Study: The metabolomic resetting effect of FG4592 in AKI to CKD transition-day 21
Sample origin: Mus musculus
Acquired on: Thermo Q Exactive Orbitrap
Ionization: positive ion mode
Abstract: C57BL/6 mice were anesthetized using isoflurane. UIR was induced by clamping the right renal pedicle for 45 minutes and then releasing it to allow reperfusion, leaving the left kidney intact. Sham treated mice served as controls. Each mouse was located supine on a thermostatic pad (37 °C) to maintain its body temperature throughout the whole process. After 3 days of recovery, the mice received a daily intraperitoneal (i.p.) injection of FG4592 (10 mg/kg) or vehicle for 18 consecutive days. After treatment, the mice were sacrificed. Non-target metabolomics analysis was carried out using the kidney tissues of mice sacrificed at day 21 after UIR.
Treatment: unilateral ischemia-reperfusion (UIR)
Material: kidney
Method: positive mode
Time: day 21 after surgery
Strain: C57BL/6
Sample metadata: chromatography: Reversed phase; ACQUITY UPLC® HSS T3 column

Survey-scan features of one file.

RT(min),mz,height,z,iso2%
9.04,157.0,3.2e5,-,-
9.04,172.2,2.3e5,-,-
9.04,154.0,2.3e5,-,-
9.04,168.1,2.0e5,-,-
9.06,174.1,6.7e5,-,-
9.06,144.1,5.5e5,-,-
9.06,171.1,5.3e5,-,-
9.06,141.1,3.3e5,-,-
9.06,754.9,2.3e5,-,-
9.09,220.1,6.5e5,-,-
9.09,151.1,4.9e5,-,-
9.09,187.1,3.0e5,-,-
9.09,110.5,2.7e5,-,-
9.09,221.2,2.4e5,-,-
9.09,125.1,2.0e5,-,-
9.11,238.1,1.4e6,-,-
9.11,120.1,8.3e5,1,-
9.11,127.1,5.3e5,-,-
9.11,192.1,2.9e5,-,-
9.11,109.1,2.1e5,-,-
9.14,200.0,1.1e6,-,-
9.14,200.1,2.7e5,-,-
9.14,192.1,2.1e5,-,-
9.14,746.3,2.0e5,-,-
9.17,205.1,2.4e6,-,-
9.17,171.1,4.7e5,-,-
9.17,139.0,4.6e5,-,-
9.17,140.1,3.0e5,-,-
9.17,140.0,2.8e5,-,-
9.17,191.1,2.6e5,-,-
9.17,237.2,2.6e5,1,-
9.17,99.1,2.0e5,-,-
9.19,301.1,1.2e6,-,-
9.19,102.0,1.1e6,1,-
9.19,144.1,9.8e5,-,-
9.19,136.1,7.7e5,-,-
9.19,151.1,4.9e5,-,-
9.19,89.5,2.9e5,-,-
9.19,137.1,1.8e5,-,-
9.22,200.1,3.5e6,1,-
9.22,171.1,2.3e6,1,-
9.22,104.1,9.3e5,-,-
9.22,222.1,3.3e5,-,-
9.22,117.1,2.3e5,-,-
9.22,219.2,2.2e5,-,-
9.22,100.1,2.1e5,-,-
9.22,155.1,2.0e5,-,-
9.24,187.1,3.6e5,-,-
9.24,169.1,2.3e5,-,-
9.27,123.1,1.3e6,-,-
9.27,127.1,5.1e5,-,-
9.27,149.1,1.8e5,-,-
9.29,146.1,4.1e5,-,-
9.29,99.1,2.0e5,-,-
9.32,420.2,2.8e6,-,-
9.32,205.1,2.2e6,1,-
9.32,194.1,7.6e5,1,-
9.32,178.0,5.6e5,-,-
9.32,237.2,2.5e5,-,-
9.32,137.1,1.8e5,-,-
9.32,169.1,1.8e5,-,-
9.34,139.0,5.0e5,-,-
9.34,119.1,2.8e5,-,-
9.34,135.1,2.0e5,-,-
9.34,125.1,2.0e5,-,-
9.34,142.1,1.9e5,-,-
9.34,168.1,1.8e5,-,-
9.37,132.1,2.9e6,1,6
9.37,113.0,1.5e6,-,-
9.37,129.1,5.4e5,-,-
9.37,110.5,3.6e5,-,-
9.37,138.1,3.5e5,-,-
9.37,99.5,2.1e5,-,-
9.37,302.1,2.0e5,-,-
9.40,205.1,2.2e6,1,-
9.40,109.1,9.5e5,-,-
9.40,194.1,7.3e5,1,-
9.40,127.1,3.6e5,-,-
9.40,317.2,3.2e5,-,-
9.40,208.1,3.1e5,-,-
9.40,219.2,2.4e5,-,-
9.40,169.1,2.4e5,-,-
9.42,171.1,2.4e6,-,-
9.42,128.1,8.3e5,-,-
9.42,224.1,8.1e5,1,-
9.42,90.5,3.3e5,-,-
9.42,221.1,2.7e5,-,-
9.42,188.1,2.2e5,-,-
9.42,170.1,1.9e5,-,-
9.45,301.1,1.2e6,-,-
9.45,107.1,5.7e5,1,-
9.45,150.1,3.7e5,-,-
9.45,98.0,2.3e5,-,-
9.45,197.1,2.0e5,-,-
9.45,130.2,1.8e5,-,-
9.45,211.1,1.7e5,-,-
9.47,165.1,1.9e6,-,-
9.47,136.1,8.8e5,-,-
9.47,120.1,6.8e5,1,-
9.47,130.1,5.6e5,-,-
9.47,157.0,4.1e5,-,-
9.47,171.1,4.0e5,-,-
9.47,187.1,3.6e5,-,-
9.47,170.1,3.5e5,-,-
9.47,206.1,3.4e5,-,-
9.47,226.2,2.7e5,-,-
9.47,125.1,2.2e5,-,-
9.50,171.1,2.2e6,-,-
9.50,450.3,2.0e6,-,-
9.50,239.1,1.9e6,-,-
9.50,116.1,1.9e6,-,-
9.50,217.1,1.7e6,-,-
9.50,128.1,9.1e5,-,-
9.50,126.1,6.4e5,-,-
9.50,101.1,6.0e5,-,-
9.50,223.1,5.5e5,-,-
9.50,139.0,5.0e5,1,-
9.50,141.1,4.2e5,-,-
9.50,173.1,3.4e5,-,-
9.50,220.1,3.0e5,-,-
9.50,185.1,2.5e5,-,-
9.52,132.1,3.3e6,1,-
9.52,166.1,1.1e6,1,-
9.52,127.1,7.0e5,-,-
9.52,130.1,6.2e5,-,-
9.52,238.1,2.8e5,-,-
9.52,197.1,2.1e5,-,-
9.52,128.0,1.7e5,-,-
9.55,144.1,9.8e5,-,-
9.55,144.1,4.9e5,-,-
9.55,169.1,1.7e5,-,-
9.57,99.1,1.9e5,-,-
9.60,112.0,3.9e5,-,-
9.60,237.2,2.7e5,-,-
9.60,186.1,2.2e5,-,-
9.60,217.2,1.9e5,-,-
9.62,151.1,4.5e5,1,-
9.62,110.5,3.6e5,-,-
9.62,190.1,3.5e5,-,-
9.62,183.1,1.8e5,-,-
9.65,243.1,2.9e6,1,-
9.65,137.0,2.4e6,-,-
9.65,102.1,2.1e6,1,-
9.65,136.1,8.9e5,-,-
9.65,114.1,5.0e5,-,-
9.65,101.1,5.0e5,-,-
9.65,150.1,2.7e5,-,-
9.65,200.2,2.5e5,-,-
9.65,861.1,1.9e5,-,-
9.67,206.1,2.5e6,1,-
9.67,174.2,2.3e6,1,-
9.67,98.1,3.0e5,-,-
9.67,100.1,2.4e5,-,-
9.67,754.8,2.4e5,-,-
9.67,221.1,2.3e5,-,-
9.67,99.5,1.8e5,-,-
9.70,171.1,2.1e6,-,-
9.70,113.0,1.5e6,-,-
9.70,111.1,8.8e5,-,-
9.70,194.1,6.5e5,-,-
9.70,129.1,6.4e5,-,-
9.70,206.1,3.7e5,-,-
9.70,222.1,1.9e5,-,-
9.70,100.1,1.8e5,-,-
9.72,301.1,1.1e6,-,-
9.72,128.1,7.2e5,-,-
9.72,197.1,3.5e5,-,-
9.75,112.0,4.8e5,-,-
9.75,99.1,1.8e5,-,-
9.77,156.0,3.9e5,-,-
9.77,187.1,3.1e5,-,-
9.80,139.0,4.9e5,-,-
9.80,163.1,3.7e5,-,-
9.80,185.1,3.1e5,-,-
9.80,200.1,2.5e5,-,-
9.80,117.1,2.3e5,-,-
9.80,169.1,2.3e5,-,-
9.82,284.2,1.4e6,-,-
9.82,130.1,6.0e5,-,-
9.82,179.1,4.6e5,-,-
9.82,232.2,4.2e5,-,-
9.82,262.2,4.2e5,-,-
9.85,179.1,6.8e5,1,-
9.85,107.1,4.6e5,-,-
9.85,918.5,1.8e5,-,-
9.88,132.1,3.2e6,1,-
9.88,146.1,5.4e5,-,-
9.88,191.1,2.5e5,-,-
9.93,171.1,2.3e6,-,-
9.93,136.1,8.6e5,-,-
9.93,120.1,6.4e5,-,-
9.93,200.0,6.0e5,-,-
9.93,154.0,6.0e5,-,-
9.93,107.1,5.4e5,-,-
9.93,146.1,3.9e5,-,-
9.93,141.1,3.9e5,-,-
9.93,156.1,3.2e5,-,-
9.93,185.1,2.2e5,-,-
9.93,100.1,1.7e5,-,-
9.95,199.2,7.8e5,-,-
